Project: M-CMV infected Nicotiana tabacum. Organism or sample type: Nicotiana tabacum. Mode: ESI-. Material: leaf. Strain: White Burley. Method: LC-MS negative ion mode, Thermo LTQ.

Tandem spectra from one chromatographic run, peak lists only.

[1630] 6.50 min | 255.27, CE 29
Mass:
204.46,210.96,212.03,224.35,225.12,228.14,234.33,236.10,237.09,239.11,241.02,241.85,248.87,255.20
height:
0.04,0.05,0.08,0.04,0.03,0.06,0.09,0.15,0.30,0.05,0.20,0.14,0.09,1.00

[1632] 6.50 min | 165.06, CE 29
Mass:
73.50,74.95,92.62,100.84,101.86,102.90,120.85,132.90,133.88,135.87,136.82,146.97,148.75,164.93
height:
0.31,0.22,0.53,0.31,0.97,0.31,0.61,0.52,0.31,0.27,1.00,0.40,0.74,0.33

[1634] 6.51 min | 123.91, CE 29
Mass:
59.85,61.63,79.12,79.74,90.94,91.89,92.83,103.77,104.91,105.90,123.71
height:
0.06,1.00,0.20,0.52,0.03,0.08,0.08,0.17,0.33,0.04,0.50

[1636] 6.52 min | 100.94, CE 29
Mass:
81.89,100.81
height:
0.03,1.00

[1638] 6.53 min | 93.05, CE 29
Mass:
91.81,92.76
height:
0.10,1.00

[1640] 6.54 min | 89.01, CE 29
Mass:
87.98,88.80
height:
0.10,1.00

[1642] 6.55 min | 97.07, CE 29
Mass:
52.69,96.86
height:
0.03,1.00

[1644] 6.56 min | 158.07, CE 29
Mass:
96.90,111.80,112.92,114.84,128.86,139.00,139.95,141.09,157.97
height:
0.01,0.01,0.02,0.01,0.01,0.02,0.01,0.01,1.00

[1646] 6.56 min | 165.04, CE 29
Mass:
73.85,92.87,101.05,101.74,102.71,120.84,132.88,133.98,135.75,136.89,146.16,147.01,148.88,164.93
height:
0.20,0.44,0.26,0.75,0.24,0.65,0.64,0.22,0.30,1.00,0.17,0.43,0.65,0.30

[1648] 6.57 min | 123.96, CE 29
Mass:
59.71,61.60,77.98,79.15,79.77,90.91,91.90,92.90,103.82,104.79,105.87,123.92
height:
0.03,1.00,0.02,0.21,0.76,0.03,0.11,0.05,0.16,0.37,0.05,0.52

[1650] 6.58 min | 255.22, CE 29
Mass:
140.66,211.08,225.00,226.95,229.01,232.03,236.06,237.22,238.20,240.47,245.31,246.57,249.03,255.29
height:
0.09,0.46,0.10,0.09,0.20,0.14,0.34,0.81,0.07,0.09,0.12,0.20,0.13,1.00

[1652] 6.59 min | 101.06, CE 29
Mass:
65.04,72.80,81.74,82.90,100.73
height:
0.01,0.01,0.03,0.01,1.00

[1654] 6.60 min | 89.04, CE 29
Mass:
70.93,88.79
height:
0.01,1.00

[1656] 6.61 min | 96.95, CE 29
Mass:
52.71,96.73
height:
0.04,1.00

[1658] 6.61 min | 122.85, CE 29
Mass:
59.74,60.58,77.49,88.96,90.92,92.92,93.85,94.79,103.83,104.88,105.86,122.77
height:
0.02,0.02,0.03,0.01,0.01,0.02,0.05,0.02,0.12,0.09,0.01,1.00

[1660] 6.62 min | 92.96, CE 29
Mass:
60.91,73.96,90.92,92.84
height:
0.01,0.01,0.01,1.00

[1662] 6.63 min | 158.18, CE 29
Mass:
111.07,111.98,112.87,114.87,139.08,139.94,158.06
height:
0.01,0.01,0.02,0.01,0.02,0.01,1.00

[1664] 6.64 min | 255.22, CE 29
Mass:
158.18,211.16,222.37,224.06,224.76,225.66,228.81,237.01,238.04,241.05,241.95,242.89,245.18,255.20
height:
0.07,0.14,0.05,0.07,0.19,0.10,0.04,0.59,0.13,0.36,0.29,0.13,0.05,1.00

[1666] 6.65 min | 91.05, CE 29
Mass:
59.89,70.93,89.03,90.81
height:
0.01,0.01,0.02,1.00

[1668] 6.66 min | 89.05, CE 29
Mass:
88.78
height:
1.00

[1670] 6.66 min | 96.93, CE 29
Mass:
52.73,63.95,96.78
height:
0.03,0.01,1.00

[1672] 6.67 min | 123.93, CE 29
Mass:
59.84,61.62,79.10,79.78,91.85,92.96,103.72,104.93,105.70,123.86
height:
0.03,1.00,0.33,0.77,0.07,0.03,0.10,0.25,0.08,0.46

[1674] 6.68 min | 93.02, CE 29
Mass:
60.78,72.75,92.72
height:
0.02,0.01,1.00

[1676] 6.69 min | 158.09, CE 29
Mass:
111.89,112.83,128.98,138.95,158.05
height:
0.01,0.02,0.01,0.02,1.00

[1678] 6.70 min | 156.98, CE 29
Mass:
110.90,112.15,112.76,124.88,138.05,138.96,156.91
height:
0.01,0.01,0.03,0.01,0.01,0.03,1.00

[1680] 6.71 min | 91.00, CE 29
Mass:
88.81,90.78
height:
0.01,1.00

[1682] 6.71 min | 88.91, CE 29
Mass:
87.80,88.75
height:
0.06,1.00

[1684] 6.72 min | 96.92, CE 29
Mass:
52.67,96.83
height:
0.03,1.00

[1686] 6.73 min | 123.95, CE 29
Mass:
59.86,61.77,78.84,79.73,91.60,92.83,103.98,104.95,105.80,123.89
height:
0.04,1.00,0.11,0.71,0.07,0.07,0.06,0.19,0.05,0.33

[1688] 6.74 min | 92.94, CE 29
Mass:
60.90,89.92,92.77
height:
0.01,0.01,1.00

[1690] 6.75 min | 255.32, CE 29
Mass:
98.68,114.88,195.20,211.08,212.30,224.95,230.88,231.98,234.65,235.68,237.19,240.96,242.59,255.17
height:
0.06,0.04,0.05,0.09,0.05,0.09,0.24,0.05,0.09,0.09,0.35,0.12,0.06,1.00

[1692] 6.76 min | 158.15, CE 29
Mass:
96.87,112.76,128.85,139.05,140.94,158.03
height:
0.01,0.02,0.01,0.02,0.01,1.00

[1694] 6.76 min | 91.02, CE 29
Mass:
60.92,72.97,88.82,90.76
height:
0.01,0.01,0.01,1.00

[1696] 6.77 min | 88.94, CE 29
Mass:
70.91,74.93,88.77
height:
0.01,0.01,1.00

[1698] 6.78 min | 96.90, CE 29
Mass:
52.73,96.65
height:
0.04,1.00

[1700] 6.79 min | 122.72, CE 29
Mass:
59.67,60.94,77.74,102.95,103.87,104.89,122.79
height:
0.05,0.01,0.08,0.01,0.05,0.11,1.00

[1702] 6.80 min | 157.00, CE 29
Mass:
113.00,138.01,138.99,157.03
height:
0.03,0.01,0.03,1.00

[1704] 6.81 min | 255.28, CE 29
Mass:
128.77,209.90,211.06,212.01,230.90,236.53,237.19,238.04,241.09,241.92,244.88,247.79,249.59,255.32
height:
0.05,0.03,0.39,0.09,0.03,0.33,0.38,0.05,0.07,0.08,0.12,0.05,0.11,1.00

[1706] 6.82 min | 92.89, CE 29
Mass:
73.96,92.80
height:
0.01,1.00

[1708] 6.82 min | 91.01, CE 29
Mass:
88.97,90.81
height:
0.01,1.00

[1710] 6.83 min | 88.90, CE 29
Mass:
70.91,88.66
height:
0.01,1.00

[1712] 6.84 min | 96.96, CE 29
Mass:
52.70,78.88,94.93,96.75
height:
0.04,0.01,0.01,1.00

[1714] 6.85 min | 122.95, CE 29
Mass:
58.72,77.77,79.83,93.98,94.88,103.83,104.72,105.95,122.75
height:
0.03,0.05,0.02,0.02,0.01,0.03,0.15,0.04,1.00

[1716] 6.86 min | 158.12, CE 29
Mass:
96.94,112.80,113.88,114.84,129.02,138.79,139.99,158.04
height:
0.01,0.03,0.01,0.01,0.01,0.02,0.01,1.00

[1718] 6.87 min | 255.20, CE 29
Mass:
97.65,184.05,211.30,214.81,225.17,232.77,234.20,236.43,237.32,241.02,241.94,243.03,244.89,255.27
height:
0.13,0.10,0.39,0.10,0.17,0.08,0.09,0.22,0.32,0.37,0.13,0.31,0.14,1.00

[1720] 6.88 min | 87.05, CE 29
Mass:
59.97,86.70
height:
0.01,1.00

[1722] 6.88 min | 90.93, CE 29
Mass:
60.00,70.79,74.93,90.69
height:
0.01,0.01,0.01,1.00

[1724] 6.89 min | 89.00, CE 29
Mass:
70.96,88.83
height:
0.01,1.00

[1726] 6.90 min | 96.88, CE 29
Mass:
52.74,96.81
height:
0.03,1.00

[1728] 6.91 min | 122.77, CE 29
Mass:
58.75,77.71,93.86,94.76,101.13,103.77,104.84,105.81,122.89
height:
0.05,0.10,0.03,0.03,0.04,0.07,0.09,0.03,1.00

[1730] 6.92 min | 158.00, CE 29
Mass:
110.92,112.93,138.93,158.02
height:
0.01,0.02,0.02,1.00

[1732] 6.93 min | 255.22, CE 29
Mass:
179.03,183.02,195.30,210.82,224.68,225.96,228.94,231.93,232.88,236.87,238.36,241.10,243.04,255.35
height:
0.04,0.06,0.06,0.06,0.06,0.11,0.06,0.11,0.07,0.31,0.09,0.07,0.17,1.00

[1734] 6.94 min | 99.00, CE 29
Mass:
53.94,54.68,98.76
height:
0.01,0.03,1.00

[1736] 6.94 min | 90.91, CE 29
Mass:
62.96,90.72
height:
0.01,1.00

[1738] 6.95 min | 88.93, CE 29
Mass:
58.99,70.88,74.87,88.75
height:
0.01,0.01,0.01,1.00

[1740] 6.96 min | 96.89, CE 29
Mass:
52.69,96.66
height:
0.03,1.00

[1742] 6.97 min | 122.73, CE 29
Mass:
58.80,59.79,77.96,94.75,103.88,104.82,122.95
height:
0.04,0.05,0.04,0.05,0.04,0.07,1.00

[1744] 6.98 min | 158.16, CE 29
Mass:
112.98,139.07,140.88,158.07
height:
0.02,0.02,0.01,1.00

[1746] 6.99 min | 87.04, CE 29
Mass:
85.87,86.71
height:
0.09,1.00

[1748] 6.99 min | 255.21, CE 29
Mass:
86.86,183.01,193.30,208.20,211.08,231.93,234.36,237.15,238.21,240.92,241.93,242.91,245.02,255.29
height:
0.05,0.07,0.09,0.05,0.14,0.32,0.11,0.70,0.20,0.15,0.07,0.12,0.05,1.00

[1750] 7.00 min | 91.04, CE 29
Mass:
88.76,90.89
height:
0.02,1.00

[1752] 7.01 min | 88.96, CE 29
Mass:
70.91,88.84
height:
0.01,1.00

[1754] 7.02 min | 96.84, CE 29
Mass:
52.79,96.68
height:
0.03,1.00

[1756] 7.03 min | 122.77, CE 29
Mass:
59.78,77.84,79.04,90.95,92.92,93.89,103.88,104.84,107.95,122.82
height:
0.05,0.04,0.01,0.01,0.04,0.03,0.03,0.12,0.01,1.00

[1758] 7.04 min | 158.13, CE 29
Mass:
97.07,112.89,114.85,128.88,139.05,158.05
height:
0.01,0.02,0.01,0.01,0.03,1.00

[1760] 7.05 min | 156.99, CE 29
Mass:
112.72,128.98,138.87,156.99
height:
0.03,0.01,0.03,1.00

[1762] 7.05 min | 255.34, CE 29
Mass:
133.15,171.24,212.76,216.90,230.97,232.51,233.44,237.16,237.87,239.20,241.37,243.01,246.05,255.22
height:
0.05,0.11,0.07,0.11,0.24,0.05,0.05,0.85,0.05,0.05,0.20,0.08,0.07,1.00

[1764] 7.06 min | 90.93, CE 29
Mass:
71.97,89.02,90.85
height:
0.01,0.02,1.00

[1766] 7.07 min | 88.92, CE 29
Mass:
88.67
height:
1.00

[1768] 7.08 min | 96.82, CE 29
Mass:
52.76,96.66
height:
0.03,1.00

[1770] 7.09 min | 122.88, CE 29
Mass:
59.72,77.98,88.75,93.85,102.90,103.78,104.88,105.95,122.81
height:
0.06,0.03,0.03,0.06,0.01,0.09,0.11,0.01,1.00

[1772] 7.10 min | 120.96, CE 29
Mass:
60.73,73.96,91.95,92.89,100.76,102.82,120.68
height:
0.01,0.01,0.03,0.12,0.01,0.07,1.00

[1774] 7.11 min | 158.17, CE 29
Mass:
96.91,112.90,138.99,141.01,158.03
height:
0.01,0.02,0.02,0.01,1.00

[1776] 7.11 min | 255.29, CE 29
Mass:
125.98,163.08,166.78,179.12,181.16,192.08,211.17,226.59,230.79,234.51,237.08,238.20,241.60,255.22
height:
0.02,0.02,0.05,0.03,0.03,0.02,0.16,0.02,0.10,0.03,0.33,0.10,0.07,1.00

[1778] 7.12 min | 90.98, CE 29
Mass:
59.93,70.83,88.65,90.74
height:
0.01,0.01,0.01,1.00

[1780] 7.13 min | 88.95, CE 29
Mass:
59.01,59.95,74.99,88.69
height:
0.01,0.01,0.01,1.00

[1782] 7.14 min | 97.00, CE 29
Mass:
52.72,79.04,96.75
height:
0.03,0.01,1.00

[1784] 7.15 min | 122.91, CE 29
Mass:
59.93,77.88,81.00,90.91,101.96,103.95,104.78,105.85,122.78
height:
0.02,0.09,0.01,0.01,0.01,0.08,0.08,0.02,1.00

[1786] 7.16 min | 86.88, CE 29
Mass:
86.00,86.81
height:
0.19,1.00

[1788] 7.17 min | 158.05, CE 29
Mass:
96.90,111.03,112.83,138.92,157.95
height:
0.01,0.01,0.03,0.03,1.00

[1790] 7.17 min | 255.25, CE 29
Mass:
128.86,179.12,211.08,212.94,215.01,223.86,230.79,232.14,237.11,237.87,238.49,240.97,241.68,255.31
height:
0.03,0.04,0.09,0.04,0.09,0.06,0.09,0.04,0.40,0.08,0.09,0.03,0.10,1.00

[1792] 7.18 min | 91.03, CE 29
Mass:
70.88,88.83,90.81
height:
0.01,0.02,1.00

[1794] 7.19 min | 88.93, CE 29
Mass:
74.90,88.67
height:
0.01,1.00

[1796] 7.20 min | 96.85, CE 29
Mass:
52.73,96.74
height:
0.03,1.00

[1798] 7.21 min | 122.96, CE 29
Mass:
59.80,61.86,66.77,77.79,93.87,103.82,104.93,119.73,122.94
height:
0.04,0.03,0.02,0.05,0.01,0.06,0.07,0.02,1.00

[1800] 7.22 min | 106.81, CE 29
Mass:
77.89,85.88,88.96,101.89,106.86
height:
0.01,0.03,0.01,0.01,1.00

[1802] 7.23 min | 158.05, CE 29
Mass:
110.83,112.91,138.79,140.98,157.97
height:
0.01,0.02,0.03,0.01,1.00

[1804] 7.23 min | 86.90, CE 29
Mass:
85.79,86.71
height:
0.12,1.00

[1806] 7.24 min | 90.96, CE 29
Mass:
58.97,73.07,90.80
height:
0.01,0.01,1.00

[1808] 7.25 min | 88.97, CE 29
Mass:
58.92,70.92,88.72
height:
0.01,0.01,1.00

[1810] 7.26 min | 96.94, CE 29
Mass:
52.79,96.71
height:
0.04,1.00
